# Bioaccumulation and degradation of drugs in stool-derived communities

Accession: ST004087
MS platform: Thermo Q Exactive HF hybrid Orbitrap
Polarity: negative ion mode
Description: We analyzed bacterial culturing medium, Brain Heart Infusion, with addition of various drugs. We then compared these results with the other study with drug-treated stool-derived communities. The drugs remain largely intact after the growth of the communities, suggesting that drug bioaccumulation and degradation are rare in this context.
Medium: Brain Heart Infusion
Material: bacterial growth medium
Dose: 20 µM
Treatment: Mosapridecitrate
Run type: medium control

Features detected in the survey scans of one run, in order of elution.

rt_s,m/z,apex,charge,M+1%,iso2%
143,354.126,5.0e5,-,-,-
143,350.172,4.6e5,-,-,-
143,371.230,4.1e5,-,-,-
143,313.114,4.1e5,-,-,-
143,324.193,3.8e5,-,-,-
143,395.168,3.5e5,-,-,-
143,272.125,3.5e5,-,-,-
143,501.305,3.3e5,-,-,-
143,231.099,3.2e5,-,-,-
143,427.256,2.8e5,-,-,-
143,615.316,2.5e5,-,-,-
143,74.024,2.5e5,-,-,-
143,454.268,2.2e5,-,-,-
143,286.141,2.2e5,-,-,-
143,492.257,2.0e5,-,-,-
143,429.272,1.9e5,-,-,-
143,243.146,1.8e5,-,-,-
143,174.077,1.8e5,-,-,-
143,452.215,1.8e5,-,-,-
143,159.029,1.7e5,-,-,-
143,652.369,1.5e5,-,-,-
143,245.096,1.4e5,-,-,-
143,427.176,1.5e6,1,17,-
143,551.284,9.7e5,1,27,-
143,393.200,8.2e5,-,-,-
143,279.135,7.8e5,-,-,-
143,356.183,7.1e5,1,15,-
143,119.057,5.8e5,-,-,-
143,819.427,5.5e5,1,43,17
143,364.128,5.3e5,-,-,-
143,387.150,4.8e5,-,-,-
143,399.164,4.4e5,-,-,-
143,453.236,4.2e5,-,-,-
143,146.938,4.1e5,-,-,-
143,283.069,3.8e5,-,-,-
143,298.177,2.7e5,-,-,-
143,440.252,1.8e5,-,-,-
143,246.089,1.6e5,-,-,-
143,413.241,1.6e5,-,-,-
143,366.125,1.5e5,-,-,-
144,188.056,9.2e5,-,-,-
144,119.010,6.3e5,-,-,-
144,241.094,5.3e5,-,-,-
144,202.072,5.2e5,-,-,-
144,367.155,3.5e5,-,-,-
144,525.305,2.4e5,-,-,-
144,420.236,1.9e5,-,-,-
144,152.048,1.5e5,-,-,-
144,190.928,7.1e5,-,-,-
144,534.297,3.6e5,-,-,-
144,137.986,2.1e5,-,-,-
144,102.055,1.3e5,-,-,-
145,400.170,1.5e6,1,14,-
145,226.131,6.1e5,-,-,-
145,514.325,2.0e5,-,-,-
145,272.137,1.9e5,-,-,-
145,264.055,1.3e5,-,-,-
145,253.120,1.3e5,-,-,-
145,573.362,1.3e6,1,34,-
145,502.325,1.0e6,1,27,-
145,310.078,8.8e5,1,12,-
145,575.340,5.1e5,1,26,-
145,417.200,4.2e5,-,-,-
145,157.061,3.8e5,-,-,-
145,335.183,3.6e5,-,-,-
145,100.003,2.0e5,-,-,-
145,329.134,1.6e5,-,-,-
145,337.126,1.5e5,-,-,-
145,242.187,1.4e5,-,-,-
145,475.241,1.4e5,-,-,-
145,71.544,1.4e5,-,-,-
145,71.545,1.4e5,-,-,-
146,728.346,7.9e5,1,46,-
146,219.044,6.8e5,-,-,-
146,633.326,4.4e5,1,33,-
146,349.173,2.7e5,-,-,-
146,399.108,2.6e5,-,-,-
146,447.246,2.3e5,-,-,-
146,368.120,2.3e5,-,-,-
146,374.087,2.1e5,-,-,-
146,387.225,1.1e6,1,22,-
146,146.045,7.8e5,-,-,-
146,343.199,4.1e5,1,21,-
146,98.024,3.9e5,-,-,-
146,241.083,3.8e5,-,-,-
146,201.051,3.3e5,-,-,-
146,513.305,2.9e5,-,-,-
146,370.136,2.7e5,-,-,-
146,326.109,2.4e5,-,-,-
146,484.278,1.9e5,-,-,-
146,126.055,1.8e5,-,-,-
146,185.093,1.8e5,-,-,-
146,243.099,1.7e5,-,-,-
146,836.432,1.6e5,-,-,-
146,111.019,1.5e6,-,-,-
146,448.231,7.9e5,1,18,-
146,293.974,7.2e5,-,-,-
146,301.141,6.9e5,-,-,-
146,355.163,6.5e5,1,19,-
146,176.002,4.1e5,-,-,-
146,397.020,3.9e5,-,-,-
146,335.073,3.8e5,-,-,-
146,351.060,3.5e5,-,-,-
146,369.178,3.5e5,1,17,-
146,274.120,3.1e5,-,-,-
146,147.029,3.1e5,-,-,-
146,274.093,3.0e5,-,-,-
146,273.088,3.0e5,-,-,-
146,516.250,2.8e5,-,-,-
146,193.073,2.8e5,-,-,-
146,371.230,2.7e5,-,-,-
146,294.083,2.7e5,-,-,-
146,157.025,2.3e5,-,-,-
146,237.099,2.2e5,-,-,-
146,273.110,2.1e5,-,-,-
146,158.045,2.1e5,-,-,-
146,469.230,1.9e5,-,-,-
146,272.125,1.8e5,-,-,-
146,283.945,1.6e5,-,-,-
146,391.139,1.5e5,-,-,-
146,284.045,1.5e5,-,-,-
146,387.061,1.5e5,-,-,-
146,457.183,1.5e5,-,-,-
146,357.178,1.5e5,-,-,-
146,414.236,1.4e5,-,-,-
146,334.978,1.4e5,-,-,-
147,287.125,1.1e6,1,10,-
147,117.018,8.5e5,-,-,-
147,277.119,6.9e5,1,15,-
147,302.136,6.6e5,1,15,66
147,259.050,5.5e5,-,-,-
147,191.019,5.4e5,-,-,-
147,78.985,3.4e5,-,-,-
147,156.093,3.2e5,-,-,-
147,243.062,3.1e5,-,-,-
147,121.038,3.0e5,-,-,-
147,219.077,2.9e5,-,-,-
147,471.283,2.8e5,-,-,-
147,362.175,2.6e5,-,-,-
147,429.199,2.4e5,-,-,-
147,442.268,2.2e5,-,-,-
147,287.968,2.1e5,-,-,-
147,314.136,1.9e5,-,-,-
147,345.131,1.8e5,-,-,-
147,240.099,1.3e5,-,-,-
147,231.099,1.2e6,1,10,-
147,242.052,9.7e5,1,9,-
147,187.072,9.7e5,-,-,-
147,756.395,8.2e5,1,37,-
147,445.183,8.1e5,1,20,-
147,366.180,7.9e5,1,13,33
147,187.941,7.7e5,-,-,-
147,115.920,4.6e5,-,-,-
147,257.114,4.0e5,1,20,-
147,617.277,2.2e5,-,-,-
147,229.937,2.0e5,-,-,-
147,227.078,1.8e5,-,-,-
147,175.024,1.7e5,-,-,-
147,375.178,1.6e5,-,-,-
147,301.177,1.6e5,-,-,-
147,267.010,1.5e5,-,-,-
147,249.019,1.5e5,-,-,-
147,246.062,1.5e5,-,-,-
147,356.066,1.4e5,-,-,-
148,142.050,1.2e6,-,-,-
148,322.115,7.9e5,-,-,-
148,61.987,7.4e5,-,-,-
148,510.267,5.3e5,1,29,-
148,272.162,4.5e5,-,-,-
148,376.188,3.9e5,-,-,-
148,232.931,3.8e5,-,-,-
148,367.105,2.6e5,-,-,-
148,316.115,2.1e5,-,-,-
148,272.024,1.8e5,-,-,-
148,217.083,1.6e5,-,-,-
148,279.135,7.2e5,1,16,-
148,177.040,4.9e5,-,-,-
148,363.178,3.3e5,-,-,-
148,144.077,2.8e5,-,-,-
148,459.199,2.7e5,-,-,-
148,501.200,2.7e5,-,-,-
148,218.067,2.5e5,-,-,-
148,470.262,2.1e5,-,-,-
148,323.102,1.8e5,-,-,-
148,227.104,1.4e5,-,-,-
149,365.120,1.1e6,-,-,-
149,409.147,9.6e5,-,-,-
149,305.081,9.4e5,-,-,-
149,245.096,4.5e5,-,-,-
149,401.157,4.3e5,-,-,-
149,117.928,3.9e5,-,-,-
149,88.040,3.5e5,-,-,-
149,236.093,3.0e5,-,-,-
149,657.326,2.3e5,1,41,-
149,409.246,2.2e5,-,-,-
149,357.104,2.0e5,-,-,-
149,224.067,2.0e5,-,-,-
149,131.045,1.8e5,-,-,-
149,488.273,1.8e5,-,-,-
149,170.045,1.7e5,-,-,-
149,444.246,1.6e5,-,-,-
149,141.066,1.5e5,-,-,-
149,114.933,1.3e5,-,-,-
149,71.013,1.5e6,-,-,-
149,393.188,1.4e6,-,-,-
149,221.093,1.3e6,1,11,-
149,297.070,5.4e5,-,-,-
149,396.033,5.1e5,-,-,-
149,201.957,5.0e5,-,-,-
149,129.935,4.2e5,-,-,-
149,134.046,3.8e5,-,-,-
149,333.131,3.0e5,-,-,-
149,260.104,2.1e5,-,-,-
149,143.034,1.3e6,1,6,-
149,101.024,9.1e5,-,-,-
149,99.925,6.3e5,-,-,-
149,269.112,6.2e5,-,-,-
149,187.022,5.0e5,-,-,-
149,252.099,3.4e5,-,-,-
149,174.926,2.7e5,-,-,-
149,266.088,2.7e5,-,-,-
149,261.979,2.2e5,-,-,-
149,213.957,1.7e5,-,-,-
150,145.923,4.5e5,1,11,-
150,98.938,3.6e5,-,-,-
150,102.931,2.2e5,-,-,-
150,281.112,1.8e5,-,-,-
150,115.943,1.7e5,-,-,-
150,792.861,1.1e6,-,-,-
150,690.880,6.4e5,-,-,-
150,860.849,6.3e5,-,-,-
150,758.867,5.6e5,-,-,-
150,622.892,2.4e5,-,-,-
150,289.081,2.4e5,-,-,-
150,326.125,2.2e5,-,-,-
150,133.923,1.7e5,-,-,-
150,522.915,1.4e5,-,-,-
151,267.060,7.1e5,-,-,-
151,826.855,3.6e5,-,-,-
151,523.252,2.4e5,1,37,-
151,337.099,2.3e5,-,-,-
151,725.375,2.1e5,2,106,-
151,894.843,1.9e5,-,-,-
151,248.054,1.5e6,1,14,-
151,316.041,8.2e5,-,-,-
151,184.059,4.7e5,-,-,-
151,384.029,4.1e5,-,-,-
151,335.047,3.5e5,-,-,-
151,102.956,3.3e5,-,-,-
151,84.990,2.0e5,-,-,-
151,452.017,2.0e5,-,-,-
151,403.035,1.5e5,-,-,-
151,520.004,1.5e5,-,-,-
151,112.648,1.5e5,-,-,-
151,172.007,1.4e5,-,-,-
151,62.240,1.4e5,-,-,-
152,228.049,2.4e5,-,-,-
152,391.072,2.4e5,-,-,-
152,323.084,6.2e5,-,-,-
152,285.107,3.8e5,-,-,-
152,495.190,2.1e5,-,-,-
152,215.997,2.1e5,-,-,-
152,543.169,1.7e5,-,-,-
152,367.110,1.6e5,-,-,-
152,146.921,1.5e5,-,-,-
152,287.068,1.5e5,-,-,-
153,160.061,1.2e6,1,9,-
153,116.920,1.1e6,-,-,-
153,101.933,8.1e5,-,-,-
153,473.208,6.7e5,1,23,-
153,299.123,5.7e5,-,-,-
153,535.960,5.0e5,-,-,-
153,113.925,4.8e5,-,-,-
153,603.948,3.4e5,-,-,-
153,671.936,2.8e5,-,-,-
153,739.924,2.3e5,-,-,-
153,117.918,2.3e5,-,-,-
153,360.128,1.9e5,-,-,-
153,400.220,1.9e5,-,-,-
153,331.998,1.4e6,1,10,-
153,105.018,1.3e6,-,-,-
153,399.985,1.0e6,1,15,-
153,467.973,7.8e5,-,-,-
153,475.181,4.1e5,-,-,-
153,201.981,4.1e5,-,-,-
153,370.162,3.7e5,-,-,-
153,223.084,3.4e5,-,-,-
153,129.936,2.3e5,-,-,-
153,297.070,2.2e5,-,-,-
153,521.187,2.1e5,-,-,-
153,512.273,1.8e5,-,-,-
154,219.081,1.3e6,-,-,-
154,227.077,1.3e6,-,-,-
154,131.034,8.2e5,-,-,-
154,356.147,6.7e5,-,-,-
154,358.199,3.9e5,-,-,-
154,272.162,3.8e5,-,-,-
154,316.188,3.6e5,-,-,-
154,305.018,3.2e5,-,-,-
154,551.009,2.5e5,-,-,-
154,270.146,2.3e5,-,-,-
154,618.998,1.5e5,-,-,-
154,299.098,1.3e6,-,-,-
154,506.237,1.3e6,1,30,-
154,411.199,1.1e6,-,-,-
154,124.007,1.1e6,-,-,-
154,381.188,9.9e5,-,-,-
154,499.205,6.8e5,-,-,-
154,602.284,6.0e5,1,49,-
154,415.035,5.9e5,-,-,-
154,399.145,4.3e5,-,-,-
154,256.044,3.9e5,-,-,-
154,483.022,3.2e5,-,-,-
154,393.188,3.2e5,-,-,-
154,338.133,3.2e5,-,-,-
154,350.110,2.5e5,-,-,-
154,341.183,2.5e5,-,-,-
154,171.041,2.3e5,-,-,-
154,626.317,2.3e5,-,-,-
154,340.125,2.3e5,-,-,-
154,314.173,1.8e5,-,-,-
154,209.066,1.7e5,-,-,-
154,256.093,1.6e5,-,-,-
154,292.140,1.5e6,1,15,-
154,77.024,1.0e6,-,-,-
154,284.162,9.9e5,-,-,-
154,77.026,9.2e5,-,-,-
154,347.047,8.1e5,-,-,-
154,129.032,7.7e5,-,-,-
154,173.056,6.7e5,-,-,-
154,132.029,6.2e5,-,-,-
154,170.045,5.6e5,-,-,-
154,201.051,4.2e5,-,-,-
154,369.214,3.3e5,-,-,-
154,326.109,3.1e5,-,-,-
154,443.179,2.6e5,-,-,-
154,357.214,2.5e5,-,-,-
154,284.045,2.2e5,-,-,-
154,349.125,1.9e5,-,-,-
155,251.104,1.4e6,-,-,-
155,188.056,1.4e6,-,-,-
155,385.209,1.3e6,-,-,-
155,216.051,1.1e6,-,-,-
155,115.003,1.1e6,-,-,-
155,278.981,1.1e6,-,-,-
155,144.029,1.0e6,-,-,-
155,249.091,9.7e5,-,-,-
155,217.029,9.4e5,-,-,-
155,279.099,7.2e5,-,-,-
155,332.183,6.7e5,-,-,-
155,117.928,4.6e5,-,-,-
155,371.266,3.9e5,-,-,-
155,202.108,3.9e5,-,-,-
155,176.056,3.7e5,-,-,-
155,61.987,3.6e5,-,-,-
155,262.093,3.6e5,-,-,-
155,327.131,3.4e5,-,-,-
155,126.019,3.3e5,-,-,-
155,416.131,3.3e5,-,-,-
155,142.050,2.2e5,-,-,-
155,352.150,2.0e5,-,-,-
155,182.996,1.3e6,-,-,-
155,301.152,1.1e6,-,-,-
155,328.115,1.0e6,-,-,-
155,293.115,9.6e5,-,-,-
155,354.131,8.0e5,-,-,-
155,114.055,4.0e5,-,-,-
155,213.002,3.5e5,-,-,-
155,264.110,3.4e5,-,-,-
155,95.013,3.1e5,-,-,-
155,218.012,2.7e5,-,-,-
155,72.992,2.3e5,-,-,-
156,682.379,1.3e6,1,43,-
156,344.183,1.3e6,-,-,-
156,440.252,1.2e6,-,-,-
156,129.018,1.2e6,-,-,-
156,85.028,1.1e6,-,-,-
156,186.040,1.0e6,-,-,-
156,205.065,7.6e5,-,-,-
156,191.763,7.1e5,-,-,-
156,190.280,6.6e5,-,-,-
156,470.189,4.9e5,-,-,-
156,280.989,4.8e5,-,-,-
156,259.007,4.4e5,-,-,-
156,121.029,4.1e5,-,-,-
156,271.990,3.1e5,-,-,-
156,246.062,3.0e5,-,-,-
156,222.077,2.7e5,-,-,-
156,415.220,2.3e5,-,-,-
156,177.040,1.2e6,-,-,-
156,666.348,1.2e6,1,35,-
156,583.310,9.3e5,-,-,-
156,353.157,7.8e5,-,-,-
156,228.062,6.0e5,-,-,-
156,275.089,5.6e5,-,-,-
156,405.029,5.2e5,-,-,-
156,439.220,3.5e5,-,-,-
156,343.199,3.4e5,-,-,-
156,327.118,3.1e5,-,-,-
156,217.113,1.9e5,-,-,-
